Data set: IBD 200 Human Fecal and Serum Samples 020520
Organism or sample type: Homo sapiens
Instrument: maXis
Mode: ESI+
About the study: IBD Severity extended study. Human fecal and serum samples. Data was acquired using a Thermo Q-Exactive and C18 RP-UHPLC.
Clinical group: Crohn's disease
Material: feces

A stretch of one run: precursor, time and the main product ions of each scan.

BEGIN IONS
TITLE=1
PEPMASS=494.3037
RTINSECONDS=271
120.0785 19
123.0808 31
155.0214 18
161.1328 20
166.0867 22
262.9803 19
396.3253 582
397.3287 173
398.3302 18
414.3363 999
415.3415 348
416.3452 51
481.2492 18
494.2984 73
END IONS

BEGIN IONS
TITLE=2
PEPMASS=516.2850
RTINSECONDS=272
121.0667 70
140.0676 106
158.9647 76
378.2360 65
396.3252 999
397.3300 221
END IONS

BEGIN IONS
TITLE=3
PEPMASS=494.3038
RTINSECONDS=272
301.1526 25
393.2161 31
396.3266 489
397.3312 203
411.2191 66
414.3364 999
415.3433 369
416.3381 36
429.2307 45
447.2393 42
453.2495 23
494.3073 26
END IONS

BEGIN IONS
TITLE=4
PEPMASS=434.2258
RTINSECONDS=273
97.0601 41
114.0908 999
115.0934 60
132.1006 181
159.0429 98
166.0883 30
177.0535 53
195.0648 249
207.0631 232
209.0541 44
283.0998 30
285.1133 84
431.2689 35
434.2254 75
END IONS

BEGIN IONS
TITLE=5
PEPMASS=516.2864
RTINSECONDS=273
124.0532 154
237.1066 165
288.8983 149
346.0912 167
396.3251 999
397.3253 334
419.8817 133
END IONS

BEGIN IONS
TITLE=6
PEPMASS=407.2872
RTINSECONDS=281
93.0690 204
95.0856 114
105.0684 251
107.0852 200
109.0997 212
117.0704 133
119.0857 214
121.1013 204
129.0681 116
131.0845 236
133.1003 210
143.0844 119
145.1015 299
147.1164 155
157.1024 249
159.1173 469
171.1161 285
183.1178 146
185.1309 265
197.1311 548
198.1389 152
199.1479 380
201.1633 137
211.1484 235
213.1635 999
225.1300 129
225.1632 174
239.1796 111
243.1357 229
307.2410 827
308.2439 241
325.2523 297
335.2375 350
353.2474 699
354.2516 155
371.2570 175
END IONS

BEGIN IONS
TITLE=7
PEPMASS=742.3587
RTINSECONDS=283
221.0858 108
273.1600 370
289.1527 101
292.0953 110
299.1447 100
301.1514 418
302.1672 124
327.0969 138
328.1054 112
344.0994 100
389.0570 139
408.1911 134
452.1812 291
453.2198 146
494.1947 999
495.1929 236
496.2043 162
530.9809 98
617.2661 218
618.2649 375
725.3378 112
END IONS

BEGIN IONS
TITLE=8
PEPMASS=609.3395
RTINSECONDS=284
180.1007 999
181.1060 88
182.0833 63
253.1077 49
301.1564 282
302.1559 89
303.1701 425
304.1729 99
347.1519 54
358.1840 80
383.1332 79
402.9794 62
455.1760 69
484.2447 125
486.2524 49
END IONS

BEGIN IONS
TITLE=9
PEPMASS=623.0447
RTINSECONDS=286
125.9908 59
269.9371 38
289.9428 45
331.9545 90
333.9508 43
351.9606 62
353.9547 39
393.9716 134
413.9756 108
415.9705 107
455.9887 195
457.9814 69
475.9915 215
477.9911 386
478.9913 46
540.0059 999
541.0087 139
558.0164 285
559.0184 39
END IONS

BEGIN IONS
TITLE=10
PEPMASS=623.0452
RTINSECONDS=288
125.9909 42
287.9470 49
289.9417 52
331.9530 83
351.9597 82
373.9628 44
393.9713 181
413.9777 102
415.9731 163
455.9860 170
457.9875 55
475.9919 209
477.9872 321
540.0051 999
541.0082 105
558.0170 270
END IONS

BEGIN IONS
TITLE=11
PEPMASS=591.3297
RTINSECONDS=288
123.0401 83
137.0605 68
286.9659 53
299.1379 108
333.1751 64
343.1658 245
344.1714 89
346.1890 61
348.2072 212
349.2068 109
392.1961 69
393.2062 92
394.2083 47
406.2039 69
420.2413 60
421.2399 200
447.2156 83
464.2157 721
465.2235 999
466.2300 663
467.2325 233
468.2433 88
469.2469 51
521.1696 53
571.2892 82
588.2913 47
589.3036 223
END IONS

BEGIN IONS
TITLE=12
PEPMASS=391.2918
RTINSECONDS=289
93.0692 160
95.0841 122
105.0697 290
107.0843 336
119.0852 293
121.1015 174
131.0850 174
133.1006 405
135.1165 212
143.0872 154
145.1001 445
147.1162 410
157.1009 204
159.1154 287
161.1307 251
171.1166 144
173.1301 165
185.1322 123
187.1097 113
199.1478 168
201.1610 125
207.1372 207
209.1324 123
211.1460 164
213.1640 425
225.1642 117
237.1635 106
239.1769 120
241.1947 155
245.1524 112
255.2097 105
261.1828 149
319.2446 152
337.2518 213
355.2625 999
356.2647 327
END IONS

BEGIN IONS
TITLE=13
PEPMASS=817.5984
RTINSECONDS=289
167.1050 10
241.1907 11
335.2377 14
337.2510 44
338.2639 12
341.2450 14
353.2523 14
355.2622 999
356.2645 257
357.2695 31
369.2407 36
371.2582 27
372.2610 21
373.2732 664
374.2762 197
375.2767 29
387.2509 49
388.2567 20
391.2823 74
392.2891 22
405.2662 27
406.2703 15
END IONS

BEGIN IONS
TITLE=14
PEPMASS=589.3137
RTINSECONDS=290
123.0413 38
140.0721 24
181.0823 34
285.1186 36
299.1392 101
301.1529 26
309.1332 24
333.1870 54
343.1647 91
344.1754 24
345.1436 28
346.1915 71
348.2086 168
349.2103 50
392.1960 129
393.2048 44
404.1939 29
405.2039 100
406.2110 210
420.2287 26
421.2340 204
422.2459 53
431.2776 37
447.2176 118
462.2008 110
463.2107 90
464.2190 999
465.1751 34
465.2237 951
466.2339 681
467.2378 204
468.2490 29
469.2516 24
558.0103 33
571.2915 38
572.2955 35
END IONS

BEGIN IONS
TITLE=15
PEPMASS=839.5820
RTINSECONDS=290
355.2639 27
356.2607 20
374.2806 16
427.2491 140
428.2537 43
429.2577 417
430.2644 125
431.2239 14
431.2771 999
432.2807 288
433.2824 25
434.2820 11
449.2847 52
450.2919 14
497.2509 12
573.1758 11
END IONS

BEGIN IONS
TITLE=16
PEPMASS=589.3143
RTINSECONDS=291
284.1505 14
289.1587 12
299.1393 94
300.1366 13
301.1588 46
333.1821 24
343.1618 28
344.1723 22
346.1881 110
347.1887 22
348.2048 225
349.2075 35
374.1864 12
386.2242 13
391.1937 16
392.1977 106
393.2030 27
404.2041 18
405.2039 63
406.2130 140
407.2180 42
408.2176 14
421.2343 217
422.2333 39
423.2430 12
429.2066 13
447.2160 71
448.2160 48
462.2058 30
464.2188 999
465.2243 961
466.2293 525
467.2380 114
468.2460 37
571.2817 18
572.2894 13
END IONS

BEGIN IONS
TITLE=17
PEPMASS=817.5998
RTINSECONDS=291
142.9369 38
147.0866 39
266.1962 36
319.2433 35
337.2451 36
355.2627 999
356.2662 284
357.2728 76
371.2552 64
373.2737 780
374.2785 188
375.2767 60
387.2512 56
391.2957 79
406.2668 53
413.1295 44
414.1332 36
429.2599 47
431.2740 33
553.1599 38
END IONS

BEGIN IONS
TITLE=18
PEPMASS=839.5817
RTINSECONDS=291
355.2558 53
427.2488 131
428.2442 61
429.2636 402
430.2715 213
431.2763 999
432.2750 378
433.2832 72
449.2870 107
450.2958 54
573.1953 60
END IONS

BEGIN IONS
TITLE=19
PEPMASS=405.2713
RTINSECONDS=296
93.0699 190
95.0857 150
105.0695 149
119.0855 203
133.1035 148
145.1014 218
146.1076 147
147.1164 253
157.1022 272
159.1158 371
163.1103 183
169.1013 209
173.1306 189
183.1161 274
185.1298 192
195.1175 319
197.1312 350
199.1457 293
209.1333 318
211.1470 310
213.1641 137
223.1487 258
225.1278 152
227.1419 138
241.1203 171
243.1395 177
249.1656 191
269.1502 142
291.2093 152
305.2256 512
323.2366 413
333.2218 273
351.2320 999
352.2329 251
369.2417 739
370.2456 162
END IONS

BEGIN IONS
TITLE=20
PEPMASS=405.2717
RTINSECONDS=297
95.0857 128
105.0686 116
109.1003 126
143.0843 132
145.1011 210
147.1162 177
155.0857 109
157.0983 137
159.1165 278
161.1337 113
183.1126 190
185.1331 209
195.1149 268
197.1315 343
209.1317 265
211.1444 315
223.1470 250
225.1240 112
229.1569 145
235.1494 108
237.1641 126
243.1359 247
249.1663 108
250.1694 128
257.1524 170
263.1782 108
305.2262 839
306.2295 132
323.2345 406
333.2242 175
335.2308 111
341.2481 115
351.2314 999
369.2406 273
370.2429 110
387.2525 106
END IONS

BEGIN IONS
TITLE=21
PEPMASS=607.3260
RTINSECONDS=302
124.0742 45
138.0886 57
147.1180 52
148.0756 266
149.0768 53
150.0888 47
166.0852 999
167.0877 86
180.1010 205
231.1463 37
273.1607 140
291.1705 257
292.1789 75
293.1794 65
301.1473 43
303.0899 37
303.1723 61
305.1448 66
357.1484 39
411.1971 35
464.2100 41
482.2280 118
529.2319 37
END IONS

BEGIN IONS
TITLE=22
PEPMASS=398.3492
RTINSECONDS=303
98.0955 282
136.1104 47
161.0979 52
382.3170 61
396.3261 999
END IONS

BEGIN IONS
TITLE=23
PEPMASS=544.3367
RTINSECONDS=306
93.0700 88
95.0845 98
99.0850 65
121.1003 75
131.0871 74
136.0385 149
147.1151 134
154.0507 89
157.0990 109
159.1175 104
185.1335 102
192.0674 80
199.1458 125
213.1632 222
215.1375 128
218.0820 118
225.1620 148
227.1433 205
227.1797 155
236.0902 262
237.0918 73
241.1550 94
241.1958 64
250.1152 73
276.1219 118
290.1367 87
295.2402 215
319.2417 469
337.2523 586
338.2545 204
342.1638 107
355.2631 64
380.1827 96
490.2966 999
491.3031 422
508.3015 157
END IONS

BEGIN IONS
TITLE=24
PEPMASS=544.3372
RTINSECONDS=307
105.0700 137
131.0864 115
133.0983 118
145.0998 84
147.1146 122
154.0513 114
159.1168 258
161.1330 84
183.1168 83
197.1340 90
198.1384 116
199.1479 226
201.1647 86
209.1324 135
211.1498 101
213.1633 270
218.0814 126
223.1466 89
227.1395 217
227.1795 142
228.1442 90
236.0899 383
239.1777 91
241.1925 180
250.1063 101
295.2410 194
296.2456 105
302.1432 86
319.2440 136
337.2520 923
338.2575 136
355.2628 129
443.1879 83
490.2936 999
491.2953 214
492.3033 88
END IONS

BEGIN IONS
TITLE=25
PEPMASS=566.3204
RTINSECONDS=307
186.0133 157
209.1261 157
251.1226 198
493.0370 149
547.2036 154
548.3007 999
549.3069 162
END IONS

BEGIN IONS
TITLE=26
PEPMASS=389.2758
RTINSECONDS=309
81.0692 240
93.0696 461
95.0846 483
105.0686 416
107.0853 346
109.1002 324
119.0846 410
131.0853 290
133.0999 477
143.0852 473
145.1006 557
147.1159 394
155.0862 280
157.1006 450
159.1168 413
169.1015 359
171.1162 396
173.1323 222
175.1107 350
183.1161 489
185.1326 549
197.1310 427
199.1469 325
209.1326 408
211.1476 366
225.1285 270
227.1425 479
229.1585 233
235.1472 347
241.1582 231
243.1376 232
245.1520 311
317.2270 404
335.2361 785
353.2469 999
371.2577 263
END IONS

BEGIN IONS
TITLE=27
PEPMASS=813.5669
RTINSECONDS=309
235.0956 28
245.1487 70
271.1680 125
307.2435 39
317.2243 46
335.2389 171
336.2404 94
353.2478 999
354.2527 214
355.2504 48
371.2588 449
372.2633 171
373.2649 30
389.2679 976
390.2715 225
391.2681 34
407.2784 458
408.2846 86
409.2857 30
411.1445 28
429.2664 31
END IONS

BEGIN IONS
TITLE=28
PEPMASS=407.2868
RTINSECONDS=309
93.0680 163
105.0700 180
107.0859 135
109.1017 135
119.0849 238
131.0849 172
145.1007 366
147.1174 196
157.1007 247
159.1154 229
161.1320 201
163.1112 165
169.1007 124
171.1156 169
191.1051 158
197.1327 351
198.1371 122
199.1487 248
211.1473 221
213.1623 689
214.1668 163
225.1624 275
227.1427 171
231.1768 124
243.1370 739
244.1394 123
245.1525 199
271.1682 249
285.1835 158
307.2405 845
308.2471 246
317.2249 127
335.2362 516
353.2456 999
354.2532 254
371.2612 138
END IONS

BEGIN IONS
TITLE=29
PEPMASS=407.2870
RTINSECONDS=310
81.0696 110
105.0689 222
107.0854 207
109.1004 195
119.0841 184
131.0850 147
133.1012 194
143.0849 110
145.1007 424
147.1171 224
157.1003 248
159.1166 211
163.1112 146
171.1156 236
183.1157 164
185.1347 129
197.1319 493
198.1380 146
199.1481 284
209.1307 145
211.1481 167
213.1623 550
214.1657 161
225.1625 172
227.1422 186
239.1751 119
243.1362 773
244.1419 210
253.1587 109
271.1682 194
285.1843 181
307.2415 796
308.2455 209
335.2372 304
353.2470 999
354.2494 212
END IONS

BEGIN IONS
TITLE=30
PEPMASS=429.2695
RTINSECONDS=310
95.0855 148
171.1152 122
353.2491 185
427.2439 999
END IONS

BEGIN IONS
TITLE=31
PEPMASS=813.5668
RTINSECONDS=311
245.1498 112
253.1597 55
271.1652 61
335.2382 165
351.2393 64
353.2489 635
354.2550 176
355.2550 64
369.2397 143
371.2573 377
372.2651 148
387.2542 96
388.2690 100
389.2711 999
390.2711 357
405.2578 69
407.2816 561
408.2857 102
411.1413 55
644.0002 69
END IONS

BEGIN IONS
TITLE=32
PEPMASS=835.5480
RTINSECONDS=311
209.0791 44
309.1786 44
427.1819 42
427.2426 481
428.2535 167
429.2596 999
430.2646 395
END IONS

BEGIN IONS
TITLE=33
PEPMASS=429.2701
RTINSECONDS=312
216.1010 56
277.0573 34
308.1368 37
427.2450 999
END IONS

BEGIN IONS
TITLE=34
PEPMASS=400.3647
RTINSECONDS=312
98.0968 100
133.0990 42
145.1017 69
159.1158 44
239.0871 38
243.1419 127
305.2246 44
369.2454 39
398.3421 999
END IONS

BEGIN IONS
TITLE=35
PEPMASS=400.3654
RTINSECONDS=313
93.0686 73
98.0941 71
109.1009 70
137.0542 75
145.0995 62
157.0988 69
159.1181 121
195.1196 132
209.1327 109
211.1446 74
243.1352 111
255.2112 133
281.1885 71
323.2370 66
398.3407 999
END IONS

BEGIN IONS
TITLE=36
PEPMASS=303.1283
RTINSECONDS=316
81.0706 19
91.0540 72
95.0501 24
95.0831 20
103.0537 162
131.0470 36
135.0787 24
145.0639 18
159.0435 999
160.0454 48
177.0536 401
178.0562 27
179.0719 42
195.0639 61
207.0644 855
208.0698 44
209.0831 19
215.1044 20
270.0863 43
END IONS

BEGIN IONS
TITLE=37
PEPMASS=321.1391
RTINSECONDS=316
81.0699 18
91.0538 31
103.0544 66
131.0481 30
135.0789 22
159.0434 790
160.0470 64
161.0523 11
175.0736 27
177.0537 231
178.0574 22
179.0707 32
195.0640 45
207.0647 999
208.0680 93
209.0711 10
215.1055 17
221.0823 12
223.0568 14
247.0984 12
285.1155 11
END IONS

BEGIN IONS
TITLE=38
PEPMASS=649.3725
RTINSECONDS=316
192.1008 68
218.1202 39
234.1119 999
235.1138 144
236.1273 71
327.1398 38
341.1891 37
343.1182 78
343.1671 84
344.1198 38
359.1938 327
360.2032 31
361.1971 45
365.1011 34
399.1925 54
524.2709 41
591.3044 45
END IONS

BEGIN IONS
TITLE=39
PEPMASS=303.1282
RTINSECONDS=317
91.0542 71
95.0479 19
103.0538 180
104.0578 18
105.0423 24
117.0320 26
131.0478 71
131.0857 16
149.0607 31
159.0435 999
160.0460 146
161.0554 23
165.0860 16
175.0714 29
177.0533 259
178.0474 16
179.0689 21
192.1518 15
193.0455 18
195.0624 73
201.0816 15
207.0653 912
208.0680 54
215.1121 18
231.0603 16
234.0777 14
269.0780 27
271.0948 15
285.1123 17
END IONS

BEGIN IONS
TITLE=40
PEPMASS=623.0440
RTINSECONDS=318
289.9460 38
331.9535 76
333.9483 41
351.9565 69
353.9539 52
393.9713 178
395.9659 42
413.9716 79
415.9730 166
455.9862 164
457.9854 57
475.9957 135
477.9886 291
540.0054 999
541.0061 92
558.0168 282
END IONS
